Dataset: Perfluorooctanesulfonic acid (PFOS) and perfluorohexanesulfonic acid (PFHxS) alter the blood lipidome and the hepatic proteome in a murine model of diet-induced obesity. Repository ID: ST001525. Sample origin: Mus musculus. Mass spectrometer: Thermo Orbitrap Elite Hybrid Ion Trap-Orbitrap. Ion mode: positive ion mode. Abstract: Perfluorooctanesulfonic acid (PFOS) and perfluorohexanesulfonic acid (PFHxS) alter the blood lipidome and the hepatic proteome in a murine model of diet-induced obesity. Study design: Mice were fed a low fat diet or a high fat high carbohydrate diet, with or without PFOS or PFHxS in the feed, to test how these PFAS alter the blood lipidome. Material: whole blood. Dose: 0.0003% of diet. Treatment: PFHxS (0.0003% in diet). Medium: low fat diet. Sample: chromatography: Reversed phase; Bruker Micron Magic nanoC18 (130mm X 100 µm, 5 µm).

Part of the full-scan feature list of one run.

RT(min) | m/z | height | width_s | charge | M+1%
36.91 | 478.388 | 1.1e3 | 13 | - | -
36.91 | 576.505 | 7.9e2 | 42 | - | -
36.93 | 365.284 | 4.1e3 | 85 | - | -
36.93 | 409.163 | 2.9e3 | 19 | - | -
36.93 | 449.114 | 1.3e3 | 69 | - | -
36.93 | 601.518 | 1.1e3 | 131 | - | -
36.93 | 547.094 | 1.0e3 | 43 | - | -
37.00 | 417.017 | 2.1e3 | 86 | - | -
37.00 | 526.376 | 1.7e3 | 79 | - | -
37.00 | 807.571 | 1.7e3 | 303 | - | -
37.00 | 427.089 | 1.2e3 | 13 | - | -
37.00 | 549.056 | 1.1e3 | 27 | - | -
37.00 | 393.336 | 9.1e2 | 22 | - | -
37.02 | 547.355 | 1.5e3 | 112 | - | -
37.02 | 781.554 | 1.1e3 | 113 | - | -
37.02 | 354.778 | 9.0e2 | 27 | - | -
37.05 | 457.044 | 1.6e3 | 199 | - | -
37.05 | 763.599 | 1.2e3 | 15 | - | -
37.05 | 381.225 | 1.0e3 | 18 | - | -
37.05 | 478.998 | 9.4e2 | 25 | - | -
37.12 | 399.123 | 1.7e4 | 13 | 1 | 25
37.12 | 399.058 | 9.0e3 | 79 | 1 | 19
37.12 | 491.067 | 4.0e3 | 34 | - | -
37.12 | 735.571 | 3.8e3 | 298 | - | -
37.12 | 351.032 | 2.1e3 | 23 | - | -
37.12 | 359.218 | 1.1e3 | 88 | - | -
37.12 | 354.696 | 9.6e2 | 28 | - | -
37.12 | 830.549 | 9.0e2 | 45 | - | -
37.16 | 427.118 | 1.6e4 | 15 | 1 | 24
37.16 | 350.039 | 5.5e3 | 18 | - | -
37.16 | 806.567 | 3.3e3 | 254 | - | -
37.16 | 451.320 | 2.2e3 | 22 | - | -
37.16 | 473.301 | 1.9e3 | 22 | - | -
37.16 | 809.586 | 1.8e3 | 250 | - | -
37.16 | 355.466 | 1.3e3 | 64 | - | -
37.16 | 429.318 | 1.3e3 | 138 | - | -
37.16 | 732.608 | 1.1e3 | 138 | - | -
37.16 | 769.553 | 1.0e3 | 135 | - | -
37.16 | 522.118 | 8.2e2 | 15 | - | -
37.23 | 363.014 | 1.8e4 | 13 | - | -
37.23 | 577.517 | 4.3e3 | 250 | - | -
37.23 | 784.579 | 2.3e3 | 26 | - | -
37.23 | 539.352 | 1.7e3 | 23 | - | -
37.23 | 631.564 | 1.5e3 | 254 | - | -
37.23 | 754.615 | 1.4e3 | 319 | - | -
37.23 | 453.209 | 1.4e3 | 22 | - | -
37.23 | 811.667 | 1.0e3 | 123 | - | -
37.23 | 355.406 | 1.0e3 | 47 | - | -
37.23 | 355.325 | 1.0e3 | 21 | - | -
37.23 | 479.351 | 9.2e2 | 21 | - | -
37.23 | 853.248 | 9.0e2 | 33 | - | -
37.29 | 567.066 | 1.2e3 | 84 | - | -
37.29 | 385.274 | 1.1e3 | 79 | - | -
37.29 | 798.563 | 1.0e3 | 41 | - | -
37.29 | 423.148 | 1.0e3 | 19 | - | -
37.29 | 1189.305 | 9.5e2 | 66 | - | -
37.29 | 777.581 | 9.3e2 | 24 | - | -
37.29 | 651.144 | 9.2e2 | 27 | - | -
37.29 | 390.112 | 9.1e2 | 30 | - | -
37.29 | 499.128 | 8.5e2 | 18 | - | -
37.36 | 407.147 | 1.0e4 | 10 | 1 | 19
37.36 | 389.251 | 1.6e3 | 26 | - | -
37.36 | 355.354 | 9.7e2 | 39 | - | -
37.36 | 858.203 | 8.9e2 | 28 | - | -
37.36 | 492.034 | 8.1e2 | 10 | - | -
37.36 | 383.100 | 6.6e2 | 19 | - | -
37.41 | 355.480 | 1.5e3 | 45 | - | -
37.41 | 355.495 | 1.4e3 | 21 | - | -
37.41 | 355.541 | 1.3e3 | 46 | - | -
37.41 | 355.421 | 1.3e3 | 36 | - | -
37.41 | 763.600 | 1.2e3 | 15 | - | -
37.41 | 355.596 | 9.8e2 | 25 | - | -
37.41 | 355.375 | 9.3e2 | 29 | - | -
37.45 | 768.550 | 1.8e3 | 230 | - | -
37.45 | 577.124 | 1.4e3 | 49 | - | -
37.45 | 604.537 | 1.3e3 | 231 | - | -
37.45 | 354.783 | 1.2e3 | 15 | - | -
37.45 | 355.365 | 1.2e3 | 28 | - | -
37.45 | 355.474 | 1.1e3 | 15 | - | -
37.45 | 354.590 | 9.3e2 | 29 | - | -
37.45 | 365.135 | 7.1e2 | 8 | - | -
37.45 | 805.554 | 7.0e2 | 15 | - | -
37.45 | 783.165 | 6.5e2 | 12 | - | -
37.48 | 372.310 | 2.8e3 | 45 | - | -
37.48 | 355.550 | 1.1e3 | 27 | - | -
37.48 | 813.618 | 9.1e2 | 66 | - | -
37.48 | 748.575 | 8.5e2 | 28 | - | -
37.48 | 363.288 | 8.3e2 | 25 | - | -
37.48 | 381.262 | 7.7e2 | 23 | - | -
37.48 | 565.123 | 7.5e2 | 13 | - | -
37.48 | 367.085 | 6.9e2 | 10 | - | -
37.50 | 740.521 | 8.7e2 | 75 | - | -
37.50 | 524.274 | 8.1e2 | 21 | - | -
37.50 | 768.153 | 7.7e2 | 12 | - | -
37.54 | 415.069 | 1.1e4 | 21 | - | -
37.54 | 355.533 | 1.8e3 | 56 | - | -
37.54 | 354.602 | 1.3e3 | 17 | - | -
37.54 | 354.643 | 1.0e3 | 14 | - | -
37.54 | 354.614 | 9.5e2 | 76 | - | -
37.58 | 399.046 | 1.0e3 | 8 | - | -
37.58 | 523.133 | 9.7e2 | 53 | - | -
37.58 | 526.183 | 8.2e2 | 47 | - | -
37.61 | 603.263 | 1.1e4 | 10 | - | -
37.61 | 620.290 | 1.0e4 | 10 | 1 | 28
37.65 | 354.805 | 2.0e3 | 51 | - | -
37.65 | 581.112 | 8.4e2 | 25 | - | -
37.65 | 361.273 | 7.1e2 | 20 | - | -
37.70 | 357.277 | 1.3e4 | 13 | 1 | 26
37.70 | 415.282 | 1.2e4 | 13 | 1 | 28
37.70 | 538.149 | 2.0e3 | 59 | - | -
37.70 | 375.102 | 1.5e3 | 147 | - | -
37.70 | 791.561 | 1.2e3 | 197 | - | -
37.70 | 354.676 | 1.1e3 | 93 | - | -
37.70 | 766.536 | 8.9e2 | 79 | - | -
37.70 | 757.555 | 7.6e2 | 26 | - | -
37.70 | 522.117 | 7.5e2 | 18 | - | -
37.70 | 460.988 | 7.3e2 | 23 | - | -
37.76 | 563.125 | 1.4e4 | 126 | - | -
37.76 | 685.302 | 1.1e4 | 10 | 1 | 37
37.76 | 398.327 | 5.7e3 | 31 | 1 | 20
37.76 | 776.578 | 2.2e3 | 154 | 1 | 46
37.76 | 575.501 | 2.1e3 | 204 | 1 | 42
37.76 | 539.146 | 1.4e3 | 88 | - | -
37.76 | 355.458 | 1.3e3 | 39 | - | -
37.76 | 507.102 | 1.0e3 | 69 | - | -
37.76 | 355.378 | 8.1e2 | 17 | - | -
37.76 | 774.563 | 7.6e2 | 22 | - | -
37.76 | 549.487 | 6.8e2 | 17 | - | -
37.80 | 355.445 | 1.0e3 | 33 | - | -
37.80 | 354.584 | 9.5e2 | 22 | - | -
37.80 | 355.390 | 8.3e2 | 22 | - | -
37.80 | 668.176 | 7.5e2 | 17 | - | -
37.80 | 507.065 | 6.7e2 | 24 | - | -
37.83 | 659.285 | 2.1e3 | 92 | 1 | 48
37.83 | 441.068 | 1.2e3 | 29 | - | -
37.83 | 390.111 | 1.0e3 | 13 | - | -
37.83 | 638.092 | 9.9e2 | 64 | - | -
37.88 | 383.026 | 1.8e3 | 39 | - | -
37.88 | 354.786 | 1.1e3 | 20 | - | -
37.88 | 354.772 | 1.1e3 | 27 | - | -
37.88 | 354.751 | 1.1e3 | 32 | - | -
37.88 | 367.245 | 1.1e3 | 43 | - | -
37.88 | 402.345 | 9.8e2 | 58 | - | -
37.88 | 802.594 | 9.8e2 | 31 | - | -
37.88 | 515.086 | 8.6e2 | 34 | - | -
37.90 | 637.303 | 6.8e3 | 82 | 1 | 35
37.90 | 355.334 | 2.1e3 | 92 | - | -
37.90 | 354.665 | 1.9e3 | 21 | - | -
37.90 | 355.474 | 1.7e3 | 57 | - | -
37.90 | 354.660 | 1.4e3 | 51 | - | -
37.90 | 354.646 | 1.1e3 | 22 | - | -
37.90 | 355.343 | 9.6e2 | 22 | - | -
37.90 | 354.795 | 9.5e2 | 42 | - | -
37.90 | 773.587 | 9.0e2 | 75 | - | -
37.94 | 564.125 | 3.7e3 | 123 | - | -
37.94 | 582.245 | 1.3e3 | 82 | - | -
37.94 | 376.094 | 8.9e2 | 17 | - | -
37.94 | 427.361 | 7.8e2 | 26 | - | -
37.94 | 798.599 | 6.9e2 | 11 | - | -
37.99 | 430.888 | 4.3e3 | 12 | - | -
37.99 | 432.885 | 3.5e3 | 9 | - | -
37.99 | 452.869 | 2.6e3 | 9 | - | -
37.99 | 428.892 | 2.1e3 | 9 | - | -
37.99 | 544.106 | 1.4e3 | 116 | - | -
37.99 | 355.430 | 1.4e3 | 100 | - | -
37.99 | 354.671 | 1.3e3 | 51 | - | -
37.99 | 354.710 | 9.8e2 | 14 | - | -
37.99 | 354.193 | 7.2e2 | 17 | - | -
37.99 | 805.553 | 7.1e2 | 14 | - | -
38.01 | 746.568 | 8.6e3 | 271 | - | -
38.01 | 401.341 | 3.0e3 | 147 | - | -
38.01 | 353.344 | 3.0e3 | 41 | - | -
38.01 | 480.308 | 2.1e3 | 26 | - | -
38.01 | 355.486 | 1.7e3 | 35 | - | -
38.01 | 355.394 | 1.4e3 | 29 | - | -
38.01 | 354.654 | 1.3e3 | 116 | - | -
38.01 | 355.415 | 1.2e3 | 24 | - | -
38.01 | 354.601 | 1.1e3 | 11 | - | -
38.01 | 762.526 | 1.0e3 | 172 | - | -
38.06 | 457.099 | 4.5e3 | 133 | 1 | 27
38.06 | 395.363 | 1.9e3 | 15 | - | -
38.06 | 798.562 | 1.1e3 | 95 | - | -
38.06 | 675.542 | 1.0e3 | 109 | - | -
38.06 | 355.339 | 9.9e2 | 35 | - | -
38.06 | 565.125 | 9.5e2 | 64 | - | -
38.06 | 999.287 | 8.8e2 | 17 | - | -
38.10 | 581.241 | 3.9e3 | 74 | - | -
38.10 | 575.104 | 3.8e3 | 156 | - | -
38.10 | 391.165 | 1.7e3 | 9 | - | -
38.10 | 354.637 | 1.6e3 | 42 | - | -
38.10 | 354.804 | 1.6e3 | 37 | - | -
38.10 | 354.727 | 1.3e3 | 16 | - | -
38.10 | 355.518 | 1.2e3 | 46 | - | -
38.10 | 788.542 | 1.1e3 | 200 | - | -
38.10 | 383.063 | 8.9e2 | 17 | - | -
38.10 | 391.246 | 7.7e2 | 10 | - | -
38.13 | 374.102 | 4.0e3 | 60 | - | -
38.13 | 415.222 | 1.8e3 | 32 | - | -
38.13 | 436.282 | 1.6e3 | 35 | - | -
38.13 | 355.524 | 1.4e3 | 29 | - | -
38.13 | 620.097 | 9.5e2 | 56 | - | -
38.13 | 814.557 | 8.6e2 | 62 | - | -
38.13 | 683.006 | 8.5e2 | 27 | - | -
38.13 | 711.146 | 7.9e2 | 25 | - | -
38.13 | 451.304 | 7.9e2 | 13 | - | -
38.13 | 391.321 | 7.1e2 | 23 | - | -
38.17 | 354.696 | 1.2e3 | 55 | - | -
38.17 | 433.233 | 1.2e3 | 19 | - | -
38.17 | 640.087 | 1.1e3 | 98 | - | -
38.17 | 354.618 | 1.1e3 | 63 | - | -
38.17 | 368.992 | 8.9e2 | 22 | - | -
38.17 | 460.988 | 7.8e2 | 15 | - | -
38.19 | 454.292 | 3.6e3 | 37 | - | -
38.19 | 784.581 | 2.4e3 | 79 | - | -
38.19 | 503.148 | 2.2e3 | 25 | 1 | 47
38.19 | 389.305 | 2.1e3 | 25 | - | -
38.19 | 746.465 | 1.1e3 | 45 | - | -
38.19 | 355.401 | 1.1e3 | 49 | - | -
38.19 | 354.768 | 1.1e3 | 79 | - | -
38.19 | 370.085 | 1.0e3 | 66 | - | -
38.19 | 575.412 | 8.7e2 | 19 | - | -
38.23 | 363.231 | 2.1e3 | 8 | - | -
38.23 | 468.308 | 1.8e3 | 54 | - | -
38.23 | 476.274 | 1.6e3 | 45 | - | -
38.25 | 771.339 | 4.5e3 | 9 | 1 | 40
38.25 | 360.066 | 2.3e3 | 95 | - | -
38.25 | 636.399 | 1.7e3 | 65 | - | -
38.25 | 355.559 | 1.6e3 | 21 | - | -
38.25 | 355.546 | 1.2e3 | 7 | - | -
38.25 | 363.250 | 1.2e3 | 31 | - | -
38.25 | 354.689 | 1.1e3 | 31 | - | -
38.25 | 355.488 | 1.1e3 | 15 | - | -
38.25 | 443.104 | 1.0e3 | 24 | - | -
38.25 | 390.112 | 8.3e2 | 12 | - | -
38.25 | 631.191 | 8.1e2 | 7 | - | -
38.28 | 680.425 | 1.8e3 | 60 | - | -
38.28 | 702.438 | 1.8e3 | 48 | - | -
38.28 | 724.451 | 1.5e3 | 35 | 2 | 93
38.28 | 355.455 | 1.2e3 | 17 | - | -
38.28 | 467.159 | 1.0e3 | 26 | - | -
38.28 | 402.345 | 8.6e2 | 11 | - | -
38.30 | 658.913 | 1.4e3 | 30 | - | -
38.30 | 354.775 | 1.4e3 | 28 | - | -
38.30 | 355.438 | 1.1e3 | 8 | - | -
38.30 | 746.966 | 1.1e3 | 37 | - | -
38.30 | 355.384 | 9.4e2 | 46 | - | -
38.30 | 610.986 | 7.5e2 | 19 | - | -
38.33 | 353.344 | 3.2e3 | 54 | - | -
38.33 | 354.628 | 1.4e3 | 119 | - | -
38.33 | 355.511 | 1.3e3 | 45 | - | -
38.33 | 629.549 | 1.1e3 | 88 | - | -
38.33 | 395.241 | 1.1e3 | 8 | - | -
38.33 | 748.575 | 1.1e3 | 40 | - | -
38.33 | 355.540 | 1.1e3 | 34 | - | -
38.33 | 479.333 | 8.3e2 | 30 | - | -
38.35 | 711.282 | 8.0e3 | 9 | 1 | 34
38.35 | 706.327 | 3.0e3 | 8 | - | -
38.35 | 385.274 | 2.2e3 | 14 | - | -
38.35 | 355.320 | 1.8e3 | 52 | - | -
38.35 | 354.706 | 1.3e3 | 9 | - | -
38.35 | 689.300 | 1.2e3 | 6 | - | -
38.35 | 427.089 | 1.2e3 | 93 | - | -
38.35 | 608.391 | 7.4e2 | 16 | - | -
38.39 | 365.266 | 2.0e3 | 24 | - | -
38.39 | 485.359 | 1.9e3 | 75 | - | -
38.39 | 450.298 | 1.5e3 | 48 | - | -
38.39 | 431.219 | 1.3e3 | 21 | - | -
38.39 | 355.372 | 1.0e3 | 46 | - | -
38.39 | 507.065 | 7.3e2 | 15 | - | -
38.41 | 639.087 | 2.4e3 | 100 | - | -
38.41 | 483.214 | 1.6e3 | 13 | - | -
38.41 | 549.073 | 1.2e3 | 126 | - | -
38.41 | 539.276 | 1.2e3 | 16 | - | -
38.41 | 474.076 | 1.1e3 | 78 | - | -
38.41 | 636.900 | 1.1e3 | 46 | - | -
38.41 | 354.735 | 1.0e3 | 21 | - | -
38.41 | 355.347 | 9.4e2 | 34 | - | -
38.41 | 697.058 | 8.9e2 | 39 | - | -
38.41 | 475.073 | 8.7e2 | 16 | - | -
38.41 | 579.268 | 7.4e2 | 11 | - | -
38.46 | 658.412 | 1.7e3 | 30 | - | -
38.46 | 355.479 | 1.3e3 | 27 | - | -
38.46 | 636.422 | 8.5e2 | 10 | - | -
38.52 | 381.298 | 1.7e3 | 108 | - | -
38.52 | 361.272 | 1.7e3 | 15 | - | -
38.52 | 614.386 | 1.5e3 | 41 | - | -
38.52 | 702.940 | 1.4e3 | 48 | - | -
38.52 | 474.040 | 1.0e3 | 26 | - | -
38.55 | 603.533 | 2.7e3 | 254 | - | -
38.55 | 409.293 | 2.2e3 | 21 | - | -
38.55 | 578.521 | 1.9e3 | 238 | - | -
38.55 | 680.926 | 1.5e3 | 54 | - | -
38.55 | 524.273 | 1.5e3 | 24 | - | -
38.55 | 469.313 | 1.4e3 | 47 | - | -
38.55 | 354.797 | 9.7e2 | 33 | - | -
38.55 | 354.765 | 8.4e2 | 25 | - | -
38.55 | 655.315 | 6.6e2 | 18 | - | -
38.57 | 784.583 | 2.6e3 | 86 | - | -
38.57 | 790.557 | 2.5e3 | 246 | - | -
38.57 | 458.100 | 1.2e3 | 8 | - | -
38.57 | 355.392 | 1.0e3 | 36 | - | -
38.57 | 354.654 | 9.8e2 | 29 | - | -
38.57 | 783.165 | 9.6e2 | 28 | - | -
38.57 | 453.104 | 9.1e2 | 10 | - | -
38.60 | 381.101 | 1.2e4 | 22 | 1 | 15
38.60 | 397.042 | 1.0e4 | 38 | 1 | 21
38.60 | 577.124 | 1.5e3 | 60 | - | -
38.60 | 355.338 | 1.2e3 | 46 | - | -
38.60 | 480.157 | 9.9e2 | 50 | - | -
38.60 | 517.101 | 9.3e2 | 17 | - | -
38.60 | 355.588 | 8.4e2 | 30 | - | -
38.66 | 391.152 | 8.5e3 | 10 | 1 | 20
38.66 | 547.057 | 3.6e3 | 202 | - | -
38.66 | 526.292 | 1.3e3 | 99 | - | -
38.66 | 369.125 | 1.3e3 | 149 | - | -
38.66 | 1000.287 | 8.8e2 | 9 | - | -
38.66 | 773.587 | 8.6e2 | 39 | - | -
38.66 | 415.321 | 8.5e2 | 39 | - | -
38.66 | 501.076 | 8.1e2 | 18 | - | -
38.70 | 413.097 | 5.6e3 | 15 | - | -
38.70 | 355.457 | 1.2e3 | 31 | - | -
38.70 | 354.697 | 1.0e3 | 21 | - | -
38.74 | 489.106 | 1.1e4 | 53 | 1 | 21
38.74 | 565.086 | 2.3e3 | 79 | - | -
38.74 | 355.555 | 1.4e3 | 24 | - | -
38.74 | 371.327 | 1.1e3 | 16 | - | -
38.79 | 463.130 | 1.2e4 | 58 | 1 | 29
38.79 | 470.087 | 2.2e3 | 40 | - | -
38.79 | 501.086 | 1.9e3 | 61 | - | -
38.79 | 354.687 | 1.1e3 | 83 | - | -
38.79 | 354.601 | 1.1e3 | 32 | - | -
38.79 | 551.355 | 8.5e2 | 24 | - | -
38.84 | 502.291 | 4.0e3 | 39 | 1 | 29
38.84 | 462.298 | 1.4e3 | 42 | - | -
38.84 | 441.238 | 1.3e3 | 30 | - | -
38.84 | 354.814 | 1.1e3 | 22 | - | -
38.84 | 1055.296 | 9.9e2 | 58 | - | -
38.84 | 354.618 | 9.1e2 | 24 | - | -
38.84 | 517.370 | 8.9e2 | 22 | - | -
38.90 | 480.308 | 4.2e3 | 39 | 1 | 27
38.90 | 473.076 | 3.9e3 | 81 | - | -
38.90 | 355.466 | 1.6e3 | 92 | - | -
38.90 | 544.338 | 1.3e3 | 48 | - | -
38.90 | 469.136 | 1.1e3 | 59 | - | -
38.90 | 355.438 | 1.1e3 | 22 | - | -
38.90 | 354.712 | 1.1e3 | 18 | - | -
38.90 | 684.006 | 6.7e2 | 16 | - | -
38.93 | 429.319 | 2.0e3 | 88 | - | -
38.93 | 355.415 | 1.3e3 | 21 | - | -
38.93 | 413.266 | 1.3e3 | 70 | - | -
38.93 | 459.248 | 8.3e2 | 13 | - | -
38.93 | 355.376 | 7.6e2 | 13 | - | -
38.93 | 527.159 | 7.6e2 | 21 | - | -
38.95 | 385.293 | 2.3e3 | 41 | - | -
38.95 | 355.495 | 1.3e3 | 74 | - | -
38.95 | 441.068 | 1.3e3 | 51 | - | -
38.95 | 354.781 | 1.3e3 | 44 | - | -
38.95 | 441.298 | 1.0e3 | 10 | - | -
38.95 | 351.251 | 9.1e2 | 18 | - | -
38.95 | 781.555 | 9.1e2 | 50 | - | -
39.00 | 397.042 | 1.1e4 | 11 | - | -
39.00 | 413.058 | 2.3e3 | 58 | - | -
39.00 | 354.807 | 1.9e3 | 91 | - | -
39.00 | 399.039 | 1.7e3 | 74 | - | -
39.00 | 491.085 | 1.5e3 | 15 | - | -
39.03 | 457.117 | 1.5e3 | 101 | - | -
39.03 | 354.790 | 1.1e3 | 19 | - | -
39.05 | 427.089 | 1.1e3 | 7 | - | -
39.05 | 351.091 | 9.2e2 | 7 | - | -
39.05 | 575.412 | 7.2e2 | 32 | - | -
39.09 | 353.344 | 3.7e3 | 40 | - | -
39.09 | 355.475 | 1.6e3 | 18 | - | -
39.09 | 354.666 | 1.6e3 | 53 | - | -
39.09 | 439.088 | 1.1e3 | 132 | - | -
39.09 | 622.076 | 8.7e2 | 9 | - | -
39.11 | 599.114 | 1.3e4 | 11 | 1 | 33
39.11 | 563.088 | 9.9e3 | 107 | 1 | 39
39.11 | 455.120 | 9.7e3 | 35 | 1 | 24
39.11 | 594.158 | 3.8e3 | 18 | - | -
39.11 | 595.135 | 2.8e3 | 81 | - | -
39.11 | 548.058 | 1.4e3 | 235 | - | -
39.11 | 492.034 | 1.2e3 | 102 | - | -
39.11 | 405.961 | 1.0e3 | 44 | - | -
39.11 | 355.486 | 9.4e2 | 18 | - | -
39.18 | 494.323 | 8.0e3 | 64 | 1 | 30
39.18 | 365.135 | 6.5e3 | 18 | - | -
39.18 | 529.137 | 4.4e3 | 296 | 1 | 40
39.18 | 374.102 | 2.3e3 | 46 | - | -
39.18 | 549.056 | 1.5e3 | 176 | - | -
39.18 | 355.441 | 1.4e3 | 41 | - | -
39.18 | 783.165 | 1.4e3 | 89 | - | -
39.18 | 539.353 | 1.2e3 | 68 | - | -
39.18 | 631.191 | 1.1e3 | 38 | - | -
39.18 | 516.305 | 9.9e2 | 40 | - | -
39.18 | 367.070 | 9.1e2 | 15 | - | -
39.18 | 367.320 | 8.9e2 | 14 | - | -
39.18 | 365.106 | 8.5e2 | 17 | - | -
39.18 | 455.350 | 8.4e2 | 19 | - | -
39.18 | 471.078 | 8.3e2 | 18 | - | -
39.18 | 766.536 | 8.2e2 | 36 | - | -
